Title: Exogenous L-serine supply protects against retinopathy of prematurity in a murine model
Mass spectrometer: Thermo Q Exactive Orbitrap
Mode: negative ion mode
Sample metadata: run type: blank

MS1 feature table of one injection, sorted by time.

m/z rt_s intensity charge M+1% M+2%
263.1040 426 6.9e3 - - -
78.3549 426 6.8e3 - - -
280.0940 426 6.6e3 - - -
232.1191 426 6.1e3 - - -
187.2187 426 5.7e3 - - -
121.9981 427 1.8e4 - - -
160.0865 427 1.4e4 - - -
217.1080 427 1.3e4 - - -
279.2317 427 1.2e4 - - -
203.0753 427 1.1e4 - - -
281.1144 427 1.1e4 - - -
115.0499 427 9.7e3 - - -
136.0137 427 9.3e3 - - -
156.0301 427 9.1e3 - - -
110.0709 427 9.0e3 - - -
462.3166 427 9.0e3 - - -
256.1192 427 8.7e3 - - -
217.0910 427 8.3e3 - - -
284.1253 427 8.2e3 - - -
115.5793 427 8.2e3 - - -
201.0960 427 8.1e3 - - -
135.0378 427 7.8e3 - - -
277.1433 427 7.5e3 - - -
221.1031 427 7.3e3 - - -
109.0186 427 6.6e3 - - -
279.6722 427 6.3e3 - - -
192.0764 428 1.1e4 - - -
108.0440 428 1.0e4 - - -
221.9372 428 1.0e4 - - -
101.0230 428 7.6e3 - - -
126.0658 428 7.4e3 - - -
309.1518 428 6.8e3 - - -
109.0599 428 6.6e3 - - -
173.0566 430 8.8e3 - - -
203.0673 430 8.3e3 - - -
273.1095 430 7.9e3 - - -
69.9184 430 7.9e3 - - -
147.0742 430 7.4e3 - - -
239.0673 430 6.8e3 - - -
202.1084 431 8.8e3 - - -
78.3863 431 7.7e3 - - -
93.0194 431 7.4e3 - - -
195.0873 431 6.6e3 - - -
211.0805 431 6.4e3 - - -
209.0567 434 6.9e3 - - -
96.0190 434 6.2e3 - - -
121.0279 435 1.5e4 - - -
191.1062 435 5.7e3 - - -
188.0199 436 8.4e3 - - -
220.1775 436 6.5e3 - - -
254.1148 436 6.0e3 - - -
139.0055 438 1.9e4 - - -
134.0457 438 1.8e4 - - -
311.9004 438 8.6e3 - - -
118.9919 438 8.1e3 - - -
149.0341 438 6.9e3 - - -
106.0033 438 6.0e3 - - -
176.9278 439 1.3e4 - - -
313.1740 439 8.6e3 - - -
88.4901 439 7.3e3 - - -
114.0182 439 7.0e3 - - -
174.0974 439 7.0e3 - - -
353.2144 439 5.9e3 - - -
153.0291 439 5.9e3 - - -
358.8790 440 8.8e3 - - -
226.9492 440 6.9e3 - - -
115.5789 440 6.6e3 - - -
178.9325 440 6.0e3 - - -
462.3113 440 6.0e3 - - -
164.0701 442 2.5e4 - - -
78.3859 442 9.6e3 - - -
574.9774 442 7.1e3 - - -
84.7192 444 9.6e3 - - -
129.0906 444 8.1e3 - - -
185.0552 447 3.6e4 - - -
121.9981 447 1.8e4 - - -
187.1073 447 1.7e4 - - -
107.0553 447 1.3e4 - - -
304.9264 447 7.5e3 - - -
69.9181 447 7.5e3 - - -
148.0694 447 7.4e3 - - -
335.9008 447 6.7e3 - - -
76.9567 447 6.6e3 - - -
341.2053 447 6.6e3 - - -
342.9962 447 6.3e3 - - -
156.9427 448 3.4e4 - - -
134.0457 448 2.1e4 - - -
221.7992 448 6.2e3 - - -
72.9918 448 6.0e3 - - -
272.8820 448 5.8e3 - - -
337.1830 448 5.7e3 - - -
94.9623 450 2.2e4 - - -
107.0148 450 1.5e4 - - -
147.0297 450 1.4e4 - - -
85.0394 450 5.9e3 - - -
172.9152 451 9.8e3 - - -
164.0338 451 5.9e3 - - -
96.9835 452 1.9e4 - - -
121.0280 452 1.6e4 - - -
183.0102 452 9.4e3 - - -
84.7175 452 8.5e3 - - -
327.1897 452 7.8e3 - - -
220.1455 452 7.4e3 - - -
321.0996 452 7.1e3 - - -
126.0182 452 6.4e3 - - -
84.9499 452 6.0e3 - - -
128.9379 452 6.0e3 - - -
144.0286 454 9.2e3 - - -
311.2944 454 5.6e3 - - -
309.1518 456 8.2e3 - - -
257.2384 456 7.9e3 - - -
177.0404 456 6.7e3 - - -
244.0826 456 5.7e3 - - -
117.0193 458 2.7e4 - - -
187.0974 458 8.6e3 - - -
199.0805 458 6.5e3 - - -
160.0866 458 6.1e3 - - -
239.0673 458 5.6e3 - - -
201.1117 459 1.3e4 - - -
214.0913 459 6.9e3 - - -
120.0427 459 6.5e3 - - -
301.9992 461 2.0e4 - - -
170.9954 461 1.3e4 - - -
268.0940 461 6.9e3 - - -
154.9890 461 6.2e3 - - -
94.9959 462 2.2e4 - - -
198.9788 462 1.2e4 - - -
150.0157 462 9.7e3 - - -
129.0906 462 6.5e3 - - -
187.8650 462 6.4e3 - - -
121.0280 465 1.7e4 - - -
256.9598 466 3.1e4 - - -
178.9822 466 2.7e4 - - -
78.9176 466 2.3e4 - - -
80.9155 466 2.1e4 - - -
167.8500 466 1.7e4 - - -
176.8158 466 1.1e4 - - -
289.0542 466 8.6e3 - - -
337.9047 466 8.2e3 - - -
283.0299 466 7.8e3 - - -
249.7807 466 7.3e3 - - -
101.0051 466 7.2e3 - - -
171.8461 466 7.1e3 - - -
115.0386 466 5.7e3 - - -
169.8481 467 2.7e4 - - -
178.8138 467 1.3e4 - - -
207.8639 467 5.7e3 - - -
106.0200 470 3.2e4 - - -
94.9626 470 2.3e4 - - -
138.9400 470 5.8e3 - - -
127.0750 472 3.0e4 - - -
84.7178 472 6.0e3 - - -
179.0334 473 2.3e4 - - -
198.8635 473 2.0e4 - - -
114.9003 473 6.9e3 - - -
95.9843 473 5.7e3 - - -
135.0437 475 1.2e4 - - -
119.0348 475 1.1e4 - - -
131.0600 476 7.4e3 - - -
119.0429 476 7.1e3 - - -
78.3855 476 6.3e3 - - -
106.0197 477 3.5e4 - - -
117.0193 477 2.4e4 - - -
107.0148 477 1.4e4 - - -
227.0673 477 8.7e3 - - -
107.0554 477 8.7e3 - - -
109.0505 477 8.7e3 - - -
256.0939 477 8.0e3 - - -
212.0563 477 7.9e3 - - -
245.1143 477 7.4e3 - - -
278.1146 477 7.1e3 - - -
199.0805 477 7.0e3 - - -
176.0644 477 6.9e3 - - -
256.9132 477 6.4e3 - - -
173.0647 477 6.0e3 - - -
156.9391 477 6.0e3 - - -
114.0183 477 5.9e3 - - -
147.0298 479 1.7e4 - - -
134.0457 479 1.6e4 - - -
226.1084 479 7.9e3 - - -
119.0475 479 7.1e3 - - -
249.0881 479 6.8e3 - - -
88.4899 479 6.7e3 - - -
120.0428 479 6.0e3 - - -
93.0445 480 6.7e3 - - -
294.7638 480 6.2e3 - - -
311.2944 480 5.8e3 - - -
106.0598 481 3.1e4 - - -
94.9963 481 2.2e4 - - -
121.0280 481 2.0e4 - - -
151.0246 481 1.8e4 - - -
154.9411 481 1.5e4 - - -
146.0458 481 1.0e4 - - -
134.8647 481 9.9e3 - - -
241.1194 481 5.6e3 - - -
130.0859 483 1.7e4 - - -
334.9371 483 8.2e3 - - -
253.1195 483 6.1e3 - - -
232.8944 483 6.0e3 - - -
208.0614 483 6.0e3 - - -
